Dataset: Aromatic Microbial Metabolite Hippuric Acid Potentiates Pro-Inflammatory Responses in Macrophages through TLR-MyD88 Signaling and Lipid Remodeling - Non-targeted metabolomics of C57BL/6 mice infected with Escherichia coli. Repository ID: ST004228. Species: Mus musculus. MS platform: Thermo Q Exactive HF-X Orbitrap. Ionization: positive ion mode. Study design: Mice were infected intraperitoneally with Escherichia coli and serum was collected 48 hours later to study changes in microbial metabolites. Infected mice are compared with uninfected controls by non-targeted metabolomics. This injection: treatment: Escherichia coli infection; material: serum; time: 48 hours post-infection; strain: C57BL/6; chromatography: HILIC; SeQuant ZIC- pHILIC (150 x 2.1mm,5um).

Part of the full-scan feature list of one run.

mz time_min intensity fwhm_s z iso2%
88.0396 4.12 1.8e7 8 1 -
104.0709 4.12 1.8e7 13 1 -
114.0665 4.16 2.5e8 8 1 -
258.1705 4.18 8.9e6 15 1 -
195.1233 4.18 6.5e6 25 - -
141.0662 4.20 3.7e7 4 1 -
114.0666 4.25 3.0e8 4 1 -
194.0487 4.29 6.3e6 11 1 4
114.0665 4.31 3.1e8 6 1 -
114.0665 4.36 2.9e8 9 - -
104.0709 4.36 1.4e7 8 - -
149.0238 4.42 9.5e6 37 - -
195.1233 4.48 6.8e6 29 - -
104.0709 4.50 1.9e7 15 - -
137.0813 4.53 1.9e7 10 - -
194.0851 4.53 7.0e6 16 - -
171.1132 4.55 7.4e6 48 - -
166.0728 4.57 8.6e6 7 - -
114.0666 4.59 4.8e7 6 - -
194.0851 4.59 6.6e6 8 - -
104.0709 4.65 1.9e7 12 - -
166.0728 4.65 9.3e6 9 1 -
168.1235 4.65 6.1e6 26 - -
130.0503 4.66 8.2e6 10 1 -
229.1552 4.66 7.2e6 14 - -
61.0400 4.68 5.6e7 3 - -
195.1233 4.72 6.3e6 5 - -
61.0399 4.74 1.4e8 5 1 -
121.0724 4.74 6.9e7 3 1 -
229.1552 4.74 8.4e6 5 1 -
102.0665 4.76 8.5e6 6 - -
61.0400 4.78 2.0e8 5 1 -
61.0400 4.80 2.3e8 5 1 -
229.1552 4.80 8.1e6 25 1 -
198.0878 4.83 6.5e6 7 - -
61.0399 4.85 3.3e8 4 1 -
121.0723 4.85 1.4e8 7 - -
121.0724 4.89 1.5e8 3 - -
61.0399 4.91 3.6e8 6 1 -
85.1325 4.91 1.7e7 7 - -
61.0399 4.93 3.5e8 4 1 -
102.0665 4.93 1.7e7 10 - -
61.0399 4.96 3.9e8 4 1 -
85.1325 4.98 2.4e7 6 - -
198.0878 4.98 1.8e7 9 - -
102.0665 4.98 1.7e7 16 1 -
61.0400 5.00 3.8e8 4 1 -
121.0723 5.00 1.9e8 8 1 -
61.0399 5.04 3.8e8 8 1 -
121.0723 5.04 1.6e8 7 1 -
85.1324 5.10 3.9e7 5 - -
198.0878 5.10 2.4e7 7 - -
166.0867 5.10 1.4e7 5 - -
120.0811 5.11 9.1e6 6 1 -
85.1325 5.13 4.8e7 6 - -
195.1232 5.15 7.0e6 27 - -
85.1324 5.17 4.6e7 6 - -
85.1324 5.21 6.7e7 5 - -
61.0399 5.25 2.4e8 7 - -
166.0866 5.25 8.2e7 7 1 -
198.0877 5.25 4.0e7 9 - -
120.0811 5.25 3.4e7 7 - -
151.0969 5.25 9.5e6 5 - -
76.0759 5.25 7.2e6 9 - -
114.0665 5.27 1.2e7 17 - -
61.0399 5.28 1.6e8 5 - -
120.0811 5.28 3.6e7 6 - -
85.1324 5.30 8.4e7 7 - -
189.0874 5.30 1.0e7 3 - -
171.1132 5.30 6.6e6 9 - -
130.0502 5.32 8.0e6 7 - -
168.1234 5.32 7.5e6 5 - -
121.0724 5.34 5.3e7 7 - -
149.0237 5.34 7.1e6 6 - -
151.0969 5.36 1.1e7 28 - -
104.0709 5.36 9.1e6 29 - -
76.0759 5.36 8.3e6 17 1 -
166.0867 5.38 1.3e8 12 1 -
85.1324 5.40 9.1e7 3 1 -
198.0878 5.40 4.8e7 14 1 -
167.0900 5.40 1.4e7 21 1 -
121.0723 5.42 5.8e7 11 - -
189.0874 5.42 2.7e7 8 - -
212.0956 5.42 2.7e7 16 - -
135.1019 5.42 6.3e6 7 - -
85.1324 5.43 9.4e7 16 1 -
120.0811 5.43 5.7e7 17 1 -
176.1139 5.43 3.7e7 18 - -
129.1050 5.43 1.4e7 17 - -
61.0400 5.45 1.6e8 14 1 -
61.0400 5.49 1.7e8 6 1 -
102.0665 5.49 6.3e6 17 - -
189.0874 5.51 3.3e7 6 1 -
61.0399 5.57 1.5e8 9 1 -
149.0237 5.57 7.1e6 7 - -
121.0723 5.58 5.4e7 12 - -
118.0866 5.58 5.2e7 9 1 -
168.1235 5.58 6.3e6 11 - -
189.0874 5.62 3.5e7 7 - -
112.0508 5.62 9.3e6 7 - -
211.0694 5.68 7.5e6 29 - -
61.0400 5.70 1.3e8 6 - -
119.0899 5.70 1.1e7 3 - -
121.0724 5.72 4.8e7 6 - -
112.0509 5.72 1.3e7 9 1 -
171.1132 5.72 8.2e6 26 - -
168.1235 5.72 6.8e6 63 - -
61.0400 5.74 1.4e8 7 - -
85.1324 5.75 2.0e7 16 - -
118.0866 5.77 4.5e8 7 - -
189.0875 5.77 5.0e7 9 - -
212.0956 5.77 2.7e7 16 - -
149.0238 5.79 7.6e6 11 - -
130.0503 5.81 2.7e7 34 - -
176.1139 5.81 6.4e6 14 - -
204.1235 5.83 1.3e8 9 1 -
132.1022 5.83 2.1e7 6 - -
195.1232 5.85 6.3e6 82 - -
61.0400 5.87 1.1e8 7 - -
149.0237 5.87 7.6e6 26 - -
118.0865 5.90 1.0e9 5 1 -
61.0400 5.90 6.6e7 7 - -
118.0865 5.94 1.2e9 5 1 -
204.1235 5.94 2.4e8 7 - -
139.1194 5.98 1.8e7 6 - -
119.0899 6.00 8.3e7 8 1 -
85.1324 6.00 1.4e7 12 - -
118.0838 6.00 9.9e6 7 - -
118.0865 6.05 1.4e9 11 - -
204.1235 6.07 3.5e8 15 1 1
205.1268 6.07 3.4e7 20 1 -
133.1055 6.09 1.5e7 7 1 -
132.1022 6.11 2.4e8 11 1 -
139.1194 6.11 3.3e7 18 - -
86.0967 6.11 3.3e7 10 - -
118.0866 6.15 9.7e8 17 - -
104.0709 6.15 2.5e7 25 - -
189.0874 6.17 2.7e7 5 - -
135.1019 6.19 6.8e6 39 - -
119.0899 6.22 3.7e7 8 - -
194.0850 6.22 1.3e7 18 1 -
171.1132 6.22 1.2e7 29 - -
86.0967 6.24 2.3e7 9 - -
135.1019 6.24 7.1e6 10 - -
141.1138 6.24 6.7e6 34 - -
175.0717 6.24 6.3e6 6 - -
212.0956 6.26 1.1e8 19 - -
61.0400 6.30 2.3e7 6 - -
194.0851 6.32 1.5e7 6 - -
175.0718 6.32 1.0e7 5 - -
248.1497 6.32 9.0e6 8 - -
149.0238 6.32 7.8e6 14 - -
141.1139 6.34 7.0e6 6 - -
139.1195 6.36 4.3e7 8 - -
104.0709 6.36 2.8e7 10 - -
86.0967 6.37 3.9e7 6 1 -
175.0718 6.39 1.0e7 6 - -
151.0969 6.39 6.4e6 14 - -
132.1023 6.41 1.9e8 11 1 -
86.0967 6.41 4.3e7 7 1 -
194.0851 6.41 1.5e7 10 - -
171.1133 6.41 1.4e7 11 - -
92.1105 6.41 1.2e7 16 - -
133.1056 6.41 1.2e7 8 - -
139.1195 6.43 4.7e7 8 - -
104.0709 6.43 3.3e7 11 - -
156.0725 6.49 1.0e7 5 - -
616.1778 6.51 5.5e7 50 1 7
248.1497 6.51 2.5e7 16 1 -
86.0967 6.52 2.8e7 7 - -
149.0237 6.52 7.5e6 6 - -
132.1023 6.54 9.3e7 5 1 -
61.0400 6.54 2.3e7 18 - -
141.1138 6.54 6.6e6 24 - -
135.1019 6.56 7.6e6 19 - -
104.0709 6.58 3.0e7 7 - -
149.0237 6.58 7.3e6 15 - -
150.0587 6.60 4.5e7 7 - -
156.0725 6.60 4.2e7 7 - -
138.0553 6.60 2.4e7 10 1 -
190.1078 6.60 6.8e6 36 - -
104.0709 6.64 3.5e7 5 - -
133.0321 6.64 7.4e6 8 - -
138.0491 6.66 6.7e6 5 - -
150.0587 6.69 5.2e7 11 1 5
133.0321 6.69 7.8e6 9 1 -
138.0490 6.69 7.7e6 10 - -
104.0708 6.71 7.0e7 6 - -
156.0725 6.71 5.8e7 8 - -
158.0451 6.71 1.2e7 7 1 -
175.0718 6.73 3.5e7 12 1 1
104.0709 6.79 1.2e8 5 1 -
61.0400 6.79 1.8e7 11 - -
118.0866 6.81 5.1e7 12 - -
194.0850 6.81 1.4e7 14 - -
261.1450 6.81 7.3e6 10 1 -
239.1395 6.86 6.4e6 167 1 -
104.0709 6.88 2.2e8 12 1 -
61.0399 6.88 8.3e6 10 - -
212.0956 6.90 1.5e8 37 - -
204.1348 6.90 2.1e7 9 - -
135.1019 6.90 7.7e6 14 - -
104.0709 6.92 2.1e8 15 1 1
112.0509 6.94 1.2e7 12 1 -
244.0934 6.94 9.0e6 11 1 2
214.0914 6.94 7.3e6 9 1 -
669.1812 6.94 6.4e6 37 1 32
205.0977 6.96 3.3e7 6 - -
188.0711 6.96 2.6e7 6 1 -
118.0866 6.98 2.8e7 4 - -
118.0865 7.03 5.0e7 6 - -
135.1019 7.05 8.0e6 88 - -
133.0611 7.07 2.8e7 6 - -
115.0505 7.09 1.4e7 6 - -
72.0810 7.09 7.0e6 5 - -
130.0866 7.11 8.7e6 4 - -
124.1004 7.11 7.6e6 5 - -
194.0851 7.14 1.5e7 15 - -
212.0956 7.16 2.2e8 33 1 5
133.0611 7.16 7.6e7 9 1 1
115.0506 7.16 3.1e7 6 1 1
90.0552 7.16 6.9e6 10 1 -
118.0865 7.18 2.6e8 7 1 -
115.0506 7.20 3.0e7 6 1 1
118.0865 7.24 3.1e8 10 1 -
124.1004 7.24 3.3e7 11 - -
130.0866 7.24 2.2e7 9 1 -
164.0744 7.24 8.1e6 9 1 4
194.0850 7.26 1.5e7 7 1 4
116.0709 7.28 6.5e7 5 1 1
72.0810 7.28 2.6e7 8 - -
104.0709 7.29 3.9e7 5 - -
114.0665 7.29 9.0e6 5 - -
122.0847 7.31 1.1e8 5 - -
104.0709 7.33 3.6e7 10 - -
116.0709 7.37 3.5e8 5 1 -
122.0846 7.37 2.2e8 5 - -
121.0814 7.37 7.3e6 6 - -
116.0708 7.41 4.5e8 5 1 -
70.0653 7.41 7.7e6 7 - -
149.0237 7.41 7.3e6 11 - -
122.0847 7.43 2.5e8 5 1 -
290.1603 7.45 1.5e7 14 1 1
121.0814 7.45 9.0e6 8 1 3
116.0709 7.46 4.7e8 7 1 -
70.0654 7.46 7.2e6 6 1 -
149.0237 7.46 6.6e6 8 - -
170.0928 7.46 6.1e6 3 - -
118.0867 7.50 1.9e7 10 - -
162.1129 7.52 1.1e7 5 - -
146.0816 7.56 2.4e7 9 1 -
194.0851 7.56 1.2e7 12 - -
149.0237 7.58 6.8e6 20 - -
170.0929 7.60 6.1e7 10 1 1
172.1728 7.61 1.0e7 6 - -
189.1238 7.63 1.3e7 5 - -
122.0817 7.65 6.9e6 8 - -
162.1128 7.67 1.9e8 6 - -
189.1237 7.69 1.6e7 6 1 -
247.1293 7.71 6.2e6 10 1 -
171.1692 7.75 7.5e8 8 1 1
162.1128 7.75 3.1e8 5 1 1
160.1336 7.75 4.6e7 6 - -
192.1087 7.75 6.8e6 5 - -
122.0815 7.82 7.3e6 6 - -
104.0709 7.84 5.4e7 18 - -
418.1575 7.84 1.4e7 16 - -
212.0956 7.86 1.9e8 45 - -
160.1337 7.86 9.4e7 9 1 -
182.0817 7.86 6.6e7 11 1 1
146.1179 7.86 4.1e7 8 1 -
136.0761 7.86 1.2e7 11 1 -
165.0551 7.86 9.4e6 10 1 -
276.1447 7.86 6.2e6 10 1 -
192.1089 7.88 4.2e7 9 - -
145.1000 7.88 6.1e6 8 - -
118.0866 7.90 1.1e7 7 - -
214.0913 7.92 8.5e6 42 - -
149.0238 7.92 6.8e6 9 - -
153.1588 7.93 7.1e6 11 1 -
144.1023 7.93 6.7e6 11 1 -
104.0709 7.95 6.5e7 5 - -
262.1290 7.95 7.2e6 8 1 -
181.0337 7.97 7.1e6 11 1 -
259.0930 8.03 2.9e7 10 1 1
118.0866 8.03 1.4e7 9 - -
122.0815 8.05 1.6e7 11 - -
234.0775 8.05 6.2e6 41 - -
104.0709 8.07 7.8e7 5 1 1
149.0237 8.07 6.7e6 9 - -
171.1693 8.08 1.9e7 3 - -
104.0709 8.10 8.1e7 12 - -
175.1082 8.10 3.1e7 9 1 1
194.0851 8.10 1.3e7 15 - -
122.0815 8.12 2.2e7 9 1 -
310.1137 8.16 7.1e6 11 1 -
118.0866 8.24 3.2e7 5 1 2
171.1694 8.24 2.0e7 5 1 -
171.1133 8.24 1.3e7 51 - -
162.1129 8.24 8.3e6 5 - -
116.0710 8.24 7.2e6 5 - -
104.0709 8.29 5.5e7 11 - -
104.0709 8.35 6.2e7 18 1 -
194.0851 8.35 9.6e6 9 - -
234.0776 8.35 8.0e6 9 1 5
212.0956 8.37 1.7e8 9 - -
198.0977 8.37 8.3e6 9 - -
214.0913 8.37 7.6e6 9 - -
104.0709 8.39 5.9e7 3 1 -
241.1300 8.39 1.2e7 3 - -
120.0659 8.41 1.5e7 3 - -
126.0223 8.41 1.4e7 3 - -
290.1351 8.41 1.3e7 9 1 2
203.0531 8.42 2.8e7 9 1 1
122.0815 8.42 1.1e7 9 - -
194.0851 8.42 1.1e7 7 - -
121.0689 8.46 1.8e7 4 - -
198.0977 8.46 1.7e7 20 1 -
135.1019 8.46 7.1e6 13 - -
212.0956 8.50 2.0e8 19 - -
120.0659 8.50 1.2e8 7 1 -
214.0913 8.50 8.7e6 19 - -
241.1300 8.52 1.3e8 8 1 -
102.0553 8.52 1.2e7 11 1 -
121.0688 8.54 3.0e7 7 1 -
125.0764 8.54 2.9e7 7 - -
143.0489 8.54 2.5e7 6 - -
126.0222 8.56 5.2e8 6 - -
251.0371 8.56 4.5e7 6 - -
128.0180 8.56 2.4e7 6 1 -
120.0659 8.57 1.2e8 9 1 -
259.1139 8.57 1.2e7 4 - -
194.0850 8.57 8.9e6 13 - -
167.0489 8.57 8.6e6 6 - -
126.0222 8.61 5.8e8 8 1 1
251.0371 8.61 5.0e7 4 1 9
143.0489 8.61 2.9e7 6 1 4
191.1031 8.61 8.8e6 9 1 -
132.0770 8.63 4.5e7 3 - -
104.1072 8.65 7.5e6 9 1 -
122.0815 8.65 6.5e6 9 - -
258.1105 8.67 4.1e8 9 1 1
133.0804 8.69 2.6e7 3 - -
133.0741 8.70 1.4e7 3 - -
90.0552 8.72 5.3e7 3 - -
230.0962 8.72 4.7e7 9 1 4
132.0673 8.74 1.0e7 12 - -
63.0911 8.74 6.5e6 10 - -
133.0803 8.76 2.9e8 8 - -
90.0552 8.80 9.3e7 7 - -
114.0665 8.80 2.0e7 7 1 -
132.0896 8.80 1.6e7 10 - -
203.0530 8.80 1.0e7 15 - -
132.0799 8.82 5.2e7 10 - -
132.0888 8.82 2.3e7 7 - -
132.0637 8.82 1.4e7 6 1 -
263.1467 8.83 6.0e7 8 1 -
132.0721 8.83 1.3e7 8 - -
132.0858 8.83 1.1e7 7 - -
132.0830 8.83 1.1e7 6 - -
90.0552 8.85 9.0e7 9 1 -
133.0741 8.85 7.1e7 13 1 -
132.0740 8.85 5.4e7 10 1 6
132.0746 8.85 4.2e7 8 1 8
132.0687 8.85 9.4e6 8 - -
132.0696 8.85 7.3e6 13 - -
132.0770 8.89 6.1e9 13 1 -
132.0805 8.93 2.4e7 11 - -
129.0662 8.93 1.5e7 7 1 -
147.0767 8.97 1.4e8 3 - -
130.0503 8.97 5.2e7 3 1 -
104.0709 8.97 1.6e7 9 - -
132.0747 8.97 1.5e7 3 - -
84.0446 8.98 2.2e7 3 - -
135.1019 9.00 8.0e6 49 - -
84.0446 9.02 8.0e7 3 - -
326.1086 9.02 1.2e7 9 1 -
290.0874 9.02 6.8e6 10 1 -
194.0849 9.02 6.4e6 7 - -
130.0503 9.06 4.3e8 4 1 -
101.0712 9.08 1.2e7 6 1 -
147.0803 9.08 9.3e6 11 - -
190.0714 9.10 8.0e6 10 1 -
147.0767 9.12 1.4e9 4 1 1
130.0502 9.12 5.7e8 6 1 1
84.0446 9.12 1.3e8 9 1 -
148.0800 9.12 8.6e7 11 1 1
131.0536 9.12 3.2e7 11 1 -
171.0768 9.12 7.4e6 12 1 11
169.0587 9.13 7.2e6 11 1 -
308.0915 9.13 6.2e6 34 - -
149.0578 9.15 9.1e6 6 1 -
148.0607 9.19 3.0e7 7 1 2
104.0709 9.19 1.3e7 12 - -
158.1543 9.19 6.2e6 8 - -
153.0775 9.21 6.6e6 10 - -
175.0718 9.23 8.6e7 9 1 1
184.0738 9.28 1.5e7 5 - -
133.0611 9.28 1.4e7 9 1 -
90.0552 9.28 1.1e7 9 1 -
